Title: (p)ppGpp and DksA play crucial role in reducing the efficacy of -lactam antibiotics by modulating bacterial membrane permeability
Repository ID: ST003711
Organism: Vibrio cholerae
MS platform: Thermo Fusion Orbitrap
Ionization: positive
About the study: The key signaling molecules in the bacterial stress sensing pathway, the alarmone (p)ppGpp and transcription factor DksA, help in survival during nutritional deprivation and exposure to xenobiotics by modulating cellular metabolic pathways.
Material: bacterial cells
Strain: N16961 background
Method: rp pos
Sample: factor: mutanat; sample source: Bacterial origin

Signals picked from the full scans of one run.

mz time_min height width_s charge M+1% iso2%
634.4440 11.66 1.0e5 12 1 38 -
391.2843 11.69 6.0e5 11 1 25 3
353.2662 11.69 1.6e5 7 1 23 -
282.2791 11.69 1.4e5 7 1 21 -
331.2843 11.69 4.3e4 7 - - -
575.5034 11.72 3.0e5 30 1 40 5
716.5229 11.75 9.8e6 23 1 44 10
378.7466 11.75 6.2e4 25 2 59 -
737.9850 11.75 5.7e4 23 2 71 -
385.7245 11.75 4.5e4 20 2 37 -
270.2792 11.75 4.1e4 11 - - -
735.4957 11.78 2.1e5 16 2 90 -
747.5169 11.78 1.7e5 32 1 42 -
547.4721 11.78 9.2e4 28 1 36 -
501.3762 11.78 6.3e4 11 1 32 -
496.4208 11.78 6.3e4 11 1 28 -
540.4471 11.78 6.0e4 9 1 30 -
584.4733 11.78 4.6e4 7 1 36 -
744.5536 11.78 4.0e4 25 1 47 -
377.7385 11.81 1.0e6 20 2 43 -
738.5043 11.81 6.1e5 25 1 42 8
369.7497 11.81 1.5e5 23 2 56 -
457.3500 11.81 6.8e4 12 1 31 -
719.4864 11.81 5.2e4 28 1 35 -
452.3946 11.81 4.0e4 11 1 32 -
759.4475 11.84 9.0e4 25 1 43 11
785.4632 11.89 6.0e4 21 1 62 -
800.4749 11.89 5.1e4 20 1 39 -
754.4794 11.89 4.1e4 20 1 44 -
101.0033 11.92 7.0e4 53 1 9 21
371.3157 11.92 4.9e4 21 1 29 -
760.4860 11.92 4.8e4 18 1 44 -
398.2416 11.92 3.9e4 12 - - -
116.9861 11.95 1.0e6 46 1 3 -
84.9599 11.95 4.2e5 44 - - -
120.9809 11.95 4.4e4 46 - - -
393.2976 11.95 3.9e4 16 1 30 -
301.1687 11.98 1.2e5 43 1 15 -
134.9966 12.01 4.2e5 46 1 3 -
162.9914 12.01 7.5e4 27 - - -
149.0122 12.04 4.7e5 44 1 3 -
283.2244 12.04 2.2e5 74 1 16 -
133.0347 12.04 2.1e5 87 1 4 15
102.9704 12.04 1.2e5 44 - - -
140.9525 12.04 6.5e4 34 - - -
101.0085 12.04 4.0e4 91 1 15 37
172.9787 12.04 4.0e4 30 - - -
301.1411 12.04 4.0e4 73 - - -
221.1536 12.10 4.2e4 27 - - -
297.2401 12.13 4.0e5 74 1 18 1
239.1618 12.16 9.6e4 82 1 15 -
184.0581 12.16 4.0e4 32 - - -
155.0295 12.28 6.1e4 39 - - -
221.1536 12.28 5.5e4 11 - - -
127.0347 12.31 7.8e4 37 - - -
118.9791 12.40 4.7e4 78 - - -
181.0287 12.63 4.8e4 50 - - -
121.0077 12.81 6.9e4 71 - - -
153.0339 12.81 6.0e4 57 - - -
